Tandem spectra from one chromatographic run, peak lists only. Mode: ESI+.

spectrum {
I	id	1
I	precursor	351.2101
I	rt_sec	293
351.2092   100.0
349.2050   35.4
349.1574   29.4
339.2188   7.4
333.2737   10.1
333.2077   7.2
333.1686   8.0
317.1610   9.7
313.2109   10.5
293.1628   10.9
287.1757   7.2
280.2301   8.4
279.2469   8.4
276.1029   9.9
259.2024   20.2
256.1349   12.1
254.1451   10.9
250.1332   10.3
249.2214   8.4
248.7877   13.0
247.0402   10.3
241.1902   7.8
231.1718   8.2
228.9986   7.0
208.0658   13.4
173.1089   7.2
151.0838   9.1
137.0902   14.2
}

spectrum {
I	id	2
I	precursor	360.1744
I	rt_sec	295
358.1948   12.9
343.1543   13.6
342.2513   16.0
342.2079   11.2
341.1978   23.6
333.0245   13.3
327.2087   9.0
325.2359   10.7
297.1995   10.9
295.1620   11.8
269.1670   10.7
249.1254   11.2
231.1228   14.7
230.1113   12.9
223.0941   12.0
211.0142   13.6
189.1041   15.3
179.0571   11.8
164.0946   9.6
164.0787   17.7
163.0746   100.0
163.0332   15.8
135.1122   10.1
134.1059   9.2
126.0670   8.8
117.0647   15.3
105.0308   16.8
105.0103   11.4
}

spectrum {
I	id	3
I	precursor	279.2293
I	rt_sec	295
279.2278   100.0
277.1795   21.9
273.0995   22.7
263.1976   20.4
261.2017   68.1
260.1532   13.8
251.1958   19.6
243.2116   14.2
233.2194   31.5
233.0682   25.0
215.0106   21.2
211.0990   17.7
201.1268   14.2
194.1295   16.9
191.1351   16.1
175.0583   16.9
169.0252   16.1
167.1068   24.6
165.0569   20.8
151.1336   30.0
151.1095   18.1
149.1883   15.4
149.0222   19.6
137.0869   23.5
135.0825   22.7
119.0690   26.9
108.0909   26.1
105.0693   17.7
}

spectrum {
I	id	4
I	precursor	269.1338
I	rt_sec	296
269.1330   100.0
251.1855   15.4
251.1565   4.6
237.2106   3.5
233.1934   4.1
229.2128   4.3
229.1755   6.7
225.1797   5.1
213.0746   4.4
211.0569   6.5
205.1606   7.6
204.1512   5.5
195.1391   9.0
179.1398   4.9
177.1351   4.7
177.0662   4.5
167.1098   3.5
164.0725   5.4
163.0637   4.1
155.1039   7.2
155.0772   4.3
149.0587   4.9
149.0122   3.4
137.1384   4.6
117.0708   2.5
95.0840   6.2
91.0526   7.0
90.0641   7.4
}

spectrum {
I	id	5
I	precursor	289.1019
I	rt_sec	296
289.1047   100.0
287.1468   8.8
283.0282   5.8
273.1933   6.5
271.1499   5.6
270.1887   13.2
255.1942   11.0
253.2187   6.3
251.2064   6.5
247.1075   5.2
233.1383   6.2
218.0572   11.4
217.1577   8.2
208.1935   9.7
201.1313   6.2
191.0226   10.1
187.1059   10.4
177.0550   13.1
174.0859   11.9
169.0845   11.9
165.1246   10.1
163.0947   11.9
149.0944   8.0
147.8492   2.2
129.0326   9.3
113.0202   12.9
83.0833   6.5
}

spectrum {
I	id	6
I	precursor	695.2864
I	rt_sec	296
695.2839   100.0
693.3735   8.4
636.2758   16.2
636.2342   16.9
635.2720   21.8
575.2550   15.8
529.2617   8.5
515.1594   8.9
385.1505   8.4
381.2181   23.8
381.1765   22.4
380.2154   7.4
379.2065   8.1
365.1387   13.3
341.1296   8.4
338.1045   8.1
337.0956   11.0
335.0559   8.2
294.1348   7.5
261.1414   9.4
261.1050   12.1
254.1703   11.6
253.1505   11.3
227.1188   14.8
225.0656   7.3
221.2081   8.2
207.0017   8.3
170.1038   7.9
}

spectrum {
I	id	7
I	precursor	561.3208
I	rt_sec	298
561.3148   67.1
559.2911   42.1
559.2177   30.2
543.3276   74.6
527.2916   24.4
525.3137   67.5
415.2367   22.9
388.1927   24.0
387.1901   28.1
373.2197   100.0
369.2188   30.6
351.2137   36.2
337.1033   44.3
321.1530   38.7
319.2155   35.1
307.1893   28.1
279.1484   33.2
274.1329   24.0
267.1413   26.9
261.0846   39.8
245.1345   30.2
231.1123   24.7
229.0567   23.2
227.1277   41.0
221.1878   24.4
213.1254   23.6
189.1076   47.2
136.1124   26.2
}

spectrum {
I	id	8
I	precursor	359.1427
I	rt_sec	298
359.1457   100.0
357.2651   7.7
357.2238   6.7
357.1224   7.6
344.1628   7.6
343.2115   6.5
307.1473   10.6
301.0984   7.7
271.1479   6.9
243.1093   9.3
239.1690   6.3
229.0397   6.3
225.0853   9.2
217.0516   6.3
207.0780   8.0
203.0807   10.2
194.1283   9.2
189.1074   9.0
179.0794   7.6
170.0616   11.3
165.0733   9.0
164.0745   7.5
163.0701   39.2
163.0341   10.8
153.0835   8.9
134.9637   6.0
123.0818   6.3
105.0356   9.3
}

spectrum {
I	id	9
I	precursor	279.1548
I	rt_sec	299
277.2142   23.9
277.1688   100.0
267.7599   40.2
263.2328   54.4
262.2300   59.8
260.1538   53.3
251.1176   57.6
238.2202   43.5
193.1532   40.2
192.1111   77.2
191.2235   12.0
175.1432   53.3
171.1135   37.0
168.1095   57.6
167.0151   52.2
165.0746   43.5
149.1310   45.7
141.1274   45.7
131.0760   52.2
113.0921   60.9
105.0310   80.4
97.0899   78.2
}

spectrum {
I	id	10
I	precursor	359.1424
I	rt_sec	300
359.1446   81.6
357.2314   9.7
343.1147   9.2
341.1891   30.9
335.1546   9.5
325.2521   9.9
305.2220   12.5
291.1217   8.7
289.0459   10.9
277.1818   10.5
266.1437   9.7
242.1349   12.0
239.1650   8.4
203.1580   8.9
188.1068   8.6
187.0908   14.8
183.0909   13.2
181.1211   10.0
180.9039   10.0
163.0743   100.0
163.0408   8.6
161.0698   8.9
154.8515   8.7
113.0582   10.5
111.0748   12.0
105.0359   10.5
105.0226   14.1
80.0216   10.9
}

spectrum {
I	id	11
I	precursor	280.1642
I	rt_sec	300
278.1788   100.0
264.0718   46.7
261.2229   57.6
261.1926   54.3
253.1767   39.1
249.0715   48.9
245.2249   95.7
239.1496   54.3
235.0642   50.0
225.1852   55.4
212.1375   53.3
209.1488   57.6
205.1230   16.3
201.1200   88.0
193.1562   45.7
163.1354   13.0
163.0711   85.9
121.0993   95.7
101.0555   35.9
97.0951   58.7
91.0908   20.7
91.0053   37.0
}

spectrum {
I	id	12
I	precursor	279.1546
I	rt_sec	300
279.1567   100.0
277.2171   13.5
277.1794   34.4
275.0766   9.8
273.0753   18.2
263.2311   11.1
262.1133   15.9
261.2184   16.7
261.1928   8.7
261.1063   8.7
245.0640   9.3
233.2025   8.7
233.1059   9.5
232.1663   18.0
193.1581   17.2
191.0465   9.5
187.0706   8.7
183.0690   15.6
181.1205   13.0
173.1270   13.0
167.1060   13.5
163.0824   11.9
131.1042   14.8
123.1203   12.2
121.1001   22.0
111.1162   18.2
107.0763   17.5
93.0722   19.0
}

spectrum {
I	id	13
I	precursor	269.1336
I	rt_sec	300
267.1687   59.1
267.1243   62.1
252.1664   80.3
251.2005   92.5
233.1501   42.4
229.1961   28.8
226.1433   57.6
225.2061   71.2
225.0148   42.4
213.0690   87.9
197.1544   59.1
189.1530   53.0
163.0719   81.8
149.0581   59.1
111.0719   97.0
105.0304   100.0
}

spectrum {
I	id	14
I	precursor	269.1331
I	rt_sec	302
269.1321   100.0
267.1599   23.6
253.2146   7.3
251.2002   10.9
233.1197   8.6
223.1995   8.6
205.1911   12.3
201.0223   11.3
197.0392   7.9
191.1046   9.8
151.0669   7.5
97.0905   10.3
91.0295   9.2
}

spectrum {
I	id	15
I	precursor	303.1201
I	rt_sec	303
303.1240   100.0
301.1455   8.7
287.2563   13.0
286.2731   7.6
285.1537   6.2
273.8466   3.4
267.1918   9.3
241.0357   9.6
238.9837   7.2
208.0504   11.0
207.1689   7.4
197.1593   10.0
190.0451   11.5
183.0673   4.5
151.1095   13.8
99.0641   12.1
}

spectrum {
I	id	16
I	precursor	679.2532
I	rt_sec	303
677.3774   2.5
677.3358   2.9
644.2133   2.2
571.3099   2.3
445.2216   2.1
393.1968   4.8
381.1375   2.5
375.1907   2.4
368.2218   2.5
367.1205   3.4
366.1328   23.3
365.2510   2.0
365.1324   100.0
365.0104   2.1
364.1837   2.5
363.1646   3.4
349.1815   3.0
338.1077   12.7
337.2125   2.6
337.1024   51.3
335.2141   3.5
315.2316   2.1
248.1389   2.1
247.0731   2.5
243.0653   2.3
230.9552   2.1
195.0964   2.1
101.0567   2.3
}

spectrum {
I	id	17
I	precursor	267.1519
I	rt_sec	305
267.1512   100.0
249.1867   8.5
249.1449   10.7
245.0388   6.3
233.2248   10.3
232.0480   7.7
223.1959   6.5
218.0336   7.6
207.1413   7.3
203.1593   2.6
181.1202   4.9
159.9795   7.1
153.1156   6.9
133.0936   9.1
121.0918   7.7
105.0347   8.3
}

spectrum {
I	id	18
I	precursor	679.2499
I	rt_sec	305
677.3199   3.0
676.3115   3.1
580.3225   2.5
517.2483   2.7
379.2541   2.6
367.1434   3.5
366.1293   20.8
366.0829   3.8
365.1325   100.0
364.2279   3.0
363.1914   2.9
363.1655   3.3
357.2053   3.0
349.2115   3.4
349.1719   3.0
339.0838   3.1
338.1081   18.9
338.0664   6.2
337.2196   4.3
337.1024   52.8
335.2205   9.4
311.1163   2.6
275.1617   2.5
243.1502   3.6
233.0685   3.2
147.0019   2.5
139.0734   3.1
133.0810   2.4
}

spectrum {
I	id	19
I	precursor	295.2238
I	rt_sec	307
295.2212   74.0
293.2019   19.6
279.2266   30.2
279.1978   19.2
277.2043   100.0
261.2206   39.1
259.1980   30.6
255.2225   19.6
237.1926   18.9
234.0768   22.4
231.2058   33.4
217.1996   31.7
211.1219   20.6
195.1711   22.4
189.1148   23.8
185.0124   22.1
167.1107   33.4
167.0768   19.6
161.1261   30.2
147.0743   21.0
141.0805   19.9
139.1111   28.1
135.0904   33.1
111.1214   28.5
107.0812   37.0
99.0404   19.6
97.0908   24.9
81.0675   24.9
}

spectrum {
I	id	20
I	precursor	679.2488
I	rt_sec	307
677.3510   2.3
677.3192   2.8
643.3367   2.3
537.2065   3.7
522.2047   2.4
515.2884   2.4
472.3018   2.5
453.2473   2.3
367.1954   7.1
366.1431   19.7
366.1010   16.8
365.2084   4.2
365.1320   100.0
365.0318   5.0
364.9550   4.0
353.1675   2.6
338.1055   11.9
338.0244   2.6
337.2217   2.9
337.1872   2.8
337.1003   30.7
336.9984   3.4
335.2069   6.8
317.2073   2.9
311.2437   2.3
255.1730   2.4
215.1408   2.7
160.0914   2.4
}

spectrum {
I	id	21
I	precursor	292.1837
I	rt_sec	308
292.1873   100.0
275.2080   16.7
275.1644   16.7
274.1727   14.8
273.1435   17.1
263.0480   22.8
251.1298   9.5
247.2011   12.2
227.0546   29.3
199.0571   20.9
198.9917   19.4
178.0863   19.0
176.0974   28.5
165.0989   5.3
151.1079   29.3
119.0789   17.1
}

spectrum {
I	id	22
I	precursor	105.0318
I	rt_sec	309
105.4861   5.3
105.0300   100.0
104.9983   12.7
}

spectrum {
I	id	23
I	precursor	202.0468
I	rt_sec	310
202.0460   100.0
185.1578   6.7
168.1000   13.3
165.0913   9.0
}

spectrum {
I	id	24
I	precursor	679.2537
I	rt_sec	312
677.4321   4.0
676.4011   2.9
641.3058   2.9
493.2026   2.9
437.1845   4.3
415.2310   3.4
397.1491   2.9
367.1351   3.2
366.1287   27.5
365.2294   3.6
365.1913   5.6
365.1328   100.0
363.2010   4.4
353.1486   2.9
338.2323   5.0
338.1061   12.5
337.2392   4.2
337.1023   54.8
335.1947   3.9
311.0300   3.4
310.1642   3.4
307.1382   3.6
243.0700   3.3
234.1219   2.8
227.1232   6.6
211.1020   3.1
190.1219   3.4
167.0845   3.0
}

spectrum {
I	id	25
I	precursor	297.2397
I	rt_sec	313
295.2296   62.0
280.2409   41.9
279.2296   74.3
279.2084   100.0
277.2090   69.0
277.0670   20.1
261.2050   22.5
231.1683   25.7
209.1342   19.7
208.1328   38.0
195.1046   22.5
190.1155   20.8
180.1148   21.8
167.1319   24.3
163.0727   44.7
161.1189   27.1
149.0870   28.2
143.1025   19.7
133.1007   23.6
127.0715   22.9
125.1254   27.8
125.0920   22.9
117.0869   25.3
111.1193   22.2
109.0962   38.7
100.0897   26.4
99.0847   25.7
97.0698   21.5
}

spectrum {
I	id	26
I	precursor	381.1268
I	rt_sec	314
379.2457   83.3
379.2100   100.0
379.1805   26.8
379.1285   44.2
379.0878   31.2
365.1956   26.8
359.0187   23.9
355.2503   29.0
338.0988   34.8
335.2133   25.4
323.1871   29.0
311.1139   31.2
307.1423   28.3
290.1004   23.9
285.1718   24.6
285.0413   48.6
259.1258   38.4
251.0573   31.2
247.1395   29.7
235.0547   27.5
226.0515   34.1
225.1077   44.9
212.9964   26.8
211.0820   34.8
195.0049   29.0
171.1069   36.9
149.0616   50.0
147.1101   44.9
}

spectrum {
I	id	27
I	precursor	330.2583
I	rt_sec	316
315.1182   7.5
313.2342   7.7
297.2488   6.9
296.2413   10.2
295.2102   14.9
293.2287   8.3
293.2057   6.7
279.2327   8.8
278.2112   7.1
277.2100   21.9
269.1776   7.2
248.2470   6.9
237.2000   10.5
227.1432   10.8
195.1208   8.3
195.0611   8.0
189.1194   8.6
177.1347   8.8
175.1315   8.8
159.0733   11.8
150.0567   9.9
149.0572   100.0
139.1087   11.8
125.0912   8.0
125.0755   9.4
111.0748   6.7
109.0759   11.4
105.0288   12.4
}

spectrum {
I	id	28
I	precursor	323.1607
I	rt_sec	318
323.1602   79.3
321.2138   24.1
321.1733   27.5
321.1085   100.0
317.1608   13.4
314.1121   11.9
307.2226   10.7
283.2756   11.9
281.1898   14.4
279.1816   15.8
275.1303   9.5
258.1013   14.4
249.0820   16.1
239.1221   18.0
230.1217   10.5
225.0441   12.2
217.1215   20.2
207.1485   15.6
204.1098   10.0
203.1028   16.3
199.1728   12.4
193.0380   11.4
187.0726   12.4
185.0513   11.9
177.0828   10.9
176.0620   15.1
161.0414   13.6
83.0810   11.4
}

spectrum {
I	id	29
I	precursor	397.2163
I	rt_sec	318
395.1571   100.0
395.1397   78.1
395.1031   85.7
394.9353   35.3
389.1692   48.7
379.2373   45.4
351.2938   39.5
336.0616   65.6
310.0385   34.5
299.1398   44.5
287.1099   52.1
279.1528   32.8
279.0797   39.5
273.1696   42.9
266.1209   32.8
261.2304   60.5
261.1116   45.4
245.0636   34.5
217.0732   41.2
215.0219   47.9
209.1234   47.1
208.1386   96.7
207.0994   39.5
195.1304   40.3
189.1093   84.9
177.1670   47.1
174.0978   37.0
169.0899   36.1
}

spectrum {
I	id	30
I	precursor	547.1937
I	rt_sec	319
545.3641   5.4
545.3021   8.6
545.2549   5.4
512.3189   3.5
389.1964   4.7
353.2182   2.8
339.1317   3.0
339.1075   4.2
338.1079   28.9
337.1877   4.2
337.1013   100.0
335.2200   12.3
335.1903   9.6
307.1525   5.6
305.1331   3.3
283.1794   3.1
266.0536   2.9
265.1783   3.8
261.1031   7.2
245.1449   3.3
243.2494   3.0
233.0758   29.2
227.1178   3.8
189.0947   3.2
149.0477   2.8
133.0849   2.8
125.0877   3.2
123.0462   3.0
}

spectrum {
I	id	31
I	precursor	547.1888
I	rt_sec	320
545.3580   9.3
545.3077   4.3
545.2515   3.4
545.1593   4.1
530.2999   2.9
529.3024   7.5
435.2596   2.5
414.1837   2.7
359.1914   2.6
338.1054   17.8
338.0721   3.5
337.2068   2.6
337.1024   100.0
336.9886   2.6
335.2104   2.8
308.1544   3.0
305.1512   2.5
286.1636   3.0
269.1060   3.3
245.1404   8.4
234.0824   2.7
233.0772   17.7
233.0384   2.9
205.0842   3.0
189.1124   3.0
163.0760   2.4
124.0445   3.6
95.0665   2.5
}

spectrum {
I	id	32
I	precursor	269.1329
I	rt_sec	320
267.1537   62.8
265.1252   40.7
251.1619   31.4
245.0410   60.5
229.2197   48.8
229.0139   75.6
227.1942   50.0
217.1146   38.4
215.0507   51.2
191.1555   68.6
184.0899   53.5
175.9051   81.4
173.1289   39.5
165.0703   95.4
163.1508   36.1
149.1296   25.6
143.1056   88.4
139.0707   47.7
129.0558   46.5
109.0904   60.5
99.0719   54.6
95.0800   100.0
}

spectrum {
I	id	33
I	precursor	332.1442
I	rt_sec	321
327.1919   6.0
299.2402   6.2
297.2228   11.6
295.2242   9.6
277.2163   8.8
277.2018   7.4
273.1785   6.8
265.1894   8.8
262.1496   7.4
241.1871   7.8
229.0396   8.2
229.0094   6.6
197.0130   9.3
183.1165   6.1
173.1151   28.9
165.1232   6.0
152.1206   7.3
150.1309   12.1
150.0644   20.1
150.0358   6.6
149.0571   100.0
141.1295   7.3
125.0153   6.0
107.0834   7.0
105.0263   11.7
99.0785   8.9
95.0825   7.0
89.0604   9.4
}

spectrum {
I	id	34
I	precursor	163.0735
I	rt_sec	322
163.0741   100.0
105.0333   55.3
}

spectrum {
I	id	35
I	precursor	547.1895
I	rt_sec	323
545.3281   5.3
545.2654   4.8
531.2849   2.6
530.2866   3.5
510.2586   2.5
457.3504   2.8
402.1665   2.6
383.1799   3.9
367.2506   3.2
363.1856   2.5
339.1025   4.6
338.1012   22.8
337.1001   100.0
336.1916   2.7
335.2407   3.0
335.1852   3.1
335.0049   3.0
333.2071   4.1
261.1091   6.8
234.0776   3.5
233.1359   2.5
233.0719   25.1
231.1616   2.5
227.1225   3.9
217.1477   2.7
189.0807   2.7
169.0973   2.9
108.0495   3.0
}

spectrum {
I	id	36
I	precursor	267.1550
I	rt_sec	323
265.2393   31.6
265.1745   68.4
251.1249   63.3
249.1446   100.0
231.1724   55.1
222.2255   61.2
221.1693   39.8
215.1772   51.0
161.0855   54.1
130.0937   23.5
105.0318   44.9
}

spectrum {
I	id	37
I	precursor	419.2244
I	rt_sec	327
419.2244   20.8
417.3115   7.2
417.1984   6.5
372.2325   8.6
328.1508   7.1
327.1456   11.6
317.1625   8.7
299.1357   28.9
272.0682   12.9
271.0818   100.0
270.9811   6.6
243.0933   11.0
243.0487   10.7
217.0269   11.1
216.0317   7.0
216.0066   6.6
215.0147   64.4
188.0298   7.0
187.0196   63.4
169.0139   30.5
159.0265   14.4
150.0626   12.1
149.0579   94.3
141.0142   24.9
123.0056   7.1
117.0711   8.0
105.0279   17.1
104.0694   7.2
}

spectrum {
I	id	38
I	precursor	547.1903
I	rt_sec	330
545.3254   6.1
545.2673   1.9
527.3098   2.6
493.3615   1.4
491.2871   1.8
485.1840   2.2
443.0596   1.5
403.1169   1.4
375.1838   1.7
340.1031   1.4
339.1156   4.3
338.1059   15.0
338.0589   3.0
337.1013   100.0
335.2523   2.1
313.1827   1.5
279.1510   2.0
261.1111   2.5
245.1456   1.4
233.1119   1.4
233.0724   11.9
232.9802   1.4
227.1551   1.4
214.1951   1.6
201.0447   1.5
179.1025   1.9
165.0855   1.7
149.0527   3.0
}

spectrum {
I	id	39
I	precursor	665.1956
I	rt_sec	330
663.3964   15.1
663.3439   20.5
661.2896   11.5
394.2764   12.5
393.2378   12.9
393.1897   10.8
365.1196   12.0
353.0839   11.5
352.1185   10.5
351.1988   21.7
351.1743   21.7
351.0731   10.5
349.1971   53.3
341.1286   10.5
338.1036   20.3
337.2320   11.5
337.1007   100.0
327.1787   10.7
302.1911   13.0
292.2031   13.4
287.1668   18.4
264.1330   11.0
262.0981   10.0
209.1181   10.2
175.0932   14.7
168.0618   15.4
132.0788   9.8
101.0597   11.7
}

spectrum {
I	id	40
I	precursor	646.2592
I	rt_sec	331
644.3895   4.3
490.3005   3.6
374.2430   3.4
338.0311   3.5
337.1014   100.0
337.0356   5.3
337.0076   4.7
335.2176   9.8
335.1086   3.6
334.0988   3.8
333.1937   17.4
333.0236   3.6
332.1457   11.4
331.1842   9.7
330.1729   3.8
329.1724   18.8
317.0935   3.2
316.1239   11.1
315.1162   59.2
261.1081   3.2
229.1321   5.0
227.1322   8.0
213.0713   5.1
199.0881   3.2
189.0939   3.4
171.0954   3.2
150.0584   7.1
149.0585   44.0
}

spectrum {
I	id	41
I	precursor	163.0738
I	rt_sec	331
163.0729   100.0
122.0905   3.2
106.0229   8.4
105.0334   45.3
}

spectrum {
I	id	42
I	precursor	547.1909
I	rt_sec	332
545.3212   5.9
545.2617   3.5
545.1581   10.6
544.3194   1.9
531.2593   1.9
527.3521   1.5
436.1886   1.7
409.0441   1.7
391.1480   3.0
379.1985   1.6
351.2173   1.5
339.1031   2.4
338.1046   27.1
337.7720   1.5
337.1027   100.0
337.0568   8.8
337.0086   2.5
325.1704   1.8
321.1707   2.2
234.0801   2.0
233.0769   15.5
233.0300   3.4
231.1257   1.7
227.1626   2.0
215.0220   2.0
189.1092   1.9
178.9981   2.2
149.0598   1.9
}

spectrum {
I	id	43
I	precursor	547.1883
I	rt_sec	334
545.3492   3.2
545.3038   3.6
513.3557   2.1
339.1065   3.8
338.2388   2.2
338.1025   27.8
337.2487   2.2
337.2231   2.6
337.1771   2.9
337.1010   100.0
336.9043   2.5
319.1779   1.9
295.2301   2.7
295.1802   1.9
281.0529   3.4
279.2142   2.3
271.0829   2.0
259.1586   2.6
247.1009   2.6
234.0731   4.3
233.0785   15.5
233.0303   3.2
221.1380   2.4
203.0594   2.8
159.0721   3.1
119.0674   2.9
107.0776   2.1
100.1095   2.1
}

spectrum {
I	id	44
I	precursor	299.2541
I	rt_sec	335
299.2517   100.0
297.2345   5.9
282.2454   7.6
281.2313   13.8
279.2238   13.2
263.2340   12.8
263.1985   11.1
257.2495   9.1
245.2179   7.6
230.1939   7.1
221.2413   7.5
193.1614   6.3
189.1653   7.1
175.1386   6.1
165.1252   9.6
149.1358   6.9
133.0957   12.7
127.0541   9.1
125.1245   6.8
125.1026   8.2
121.0183   7.1
109.1023   6.5
97.0960   11.1
97.0674   7.5
95.0886   9.0
93.0344   6.4
89.0540   9.2
83.0805   5.9
}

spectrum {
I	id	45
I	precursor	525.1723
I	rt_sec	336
525.1749   100.0
523.3315   6.7
523.3026   7.0
522.3347   8.2
488.3231   5.3
487.2787   5.9
469.7631   5.6
467.1275   4.5
381.0856   4.2
370.7365   4.5
352.2653   5.6
345.1560   5.4
337.0939   7.8
333.2192   5.3
309.1416   6.0
305.1028   4.7
269.1334   6.6
267.1327   4.8
261.0877   5.6
253.1547   5.7
246.1389   5.2
239.1617   4.9
215.1602   4.4
173.1197   4.6
159.1101   6.1
129.0482   4.4
111.0799   4.5
110.0967   4.6
}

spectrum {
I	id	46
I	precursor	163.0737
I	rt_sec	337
163.0734   100.0
106.0325   14.8
105.0337   81.4
}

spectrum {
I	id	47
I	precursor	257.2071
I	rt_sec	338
257.2053   100.0
255.1084   8.6
240.1855   17.0
240.1344   6.9
238.2189   5.7
237.1086   7.3
233.0710   6.9
222.1891   11.7
203.1774   34.0
201.1533   7.1
180.9535   2.5
179.1443   10.1
163.0748   9.9
163.0360   6.1
161.1224   7.1
159.1304   12.8
141.1237   9.2
141.0641   8.0
137.1409   8.0
133.0846   9.4
125.1288   14.1
110.0852   4.2
103.0761   12.6
}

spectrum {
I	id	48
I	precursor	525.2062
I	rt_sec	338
525.2075   100.0
523.2907   7.2
522.2291   5.5
507.3436   4.5
493.3088   4.1
487.3333   3.8
471.3319   5.4
409.1294   12.2
381.0228   3.9
347.1578   5.3
337.0894   5.2
316.1742   4.0
305.0981   13.8
303.0630   4.9
291.1888   5.3
261.1072   12.1
253.1516   4.5
250.1195   4.0
233.2319   4.1
227.0985   5.3
227.0610   5.1
221.1283   4.1
217.1530   4.4
211.0851   4.5
175.0954   6.5
141.0829   5.4
129.0575   5.3
125.0987   4.2
}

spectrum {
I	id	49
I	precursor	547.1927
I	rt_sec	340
545.3392   18.7
545.1707   20.8
527.2954   5.1
503.2695   7.3
423.1390   3.9
392.7343   3.9
377.2234   3.9
341.2044   5.4
338.1074   31.3
337.1021   100.0
333.1999   4.0
333.1161   5.7
317.2096   8.6
317.1725   3.9
263.1284   4.1
261.2133   4.6
257.2005   4.4
256.1707   5.3
253.1332   4.4
247.1615   5.5
233.0773   30.3
229.1363   5.6
227.1289   4.0
193.0518   4.2
183.0658   3.9
163.1075   4.5
107.0799   4.1
96.0914   4.0
}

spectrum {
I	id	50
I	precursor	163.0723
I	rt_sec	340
163.0731   100.0
106.0206   12.9
105.0325   29.6
104.0360   13.1
91.0505   9.8
}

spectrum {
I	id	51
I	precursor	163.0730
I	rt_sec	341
163.0712   100.0
107.0728   9.6
106.0199   12.2
105.0986   7.8
105.0308   59.9
81.0678   5.5
}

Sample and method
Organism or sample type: Homo sapiens
Mass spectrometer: maXis
Material: skin swab
Extract: 80% methanol
Treatment: decomposition of donor body outdoors
Clinical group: deceased
Method: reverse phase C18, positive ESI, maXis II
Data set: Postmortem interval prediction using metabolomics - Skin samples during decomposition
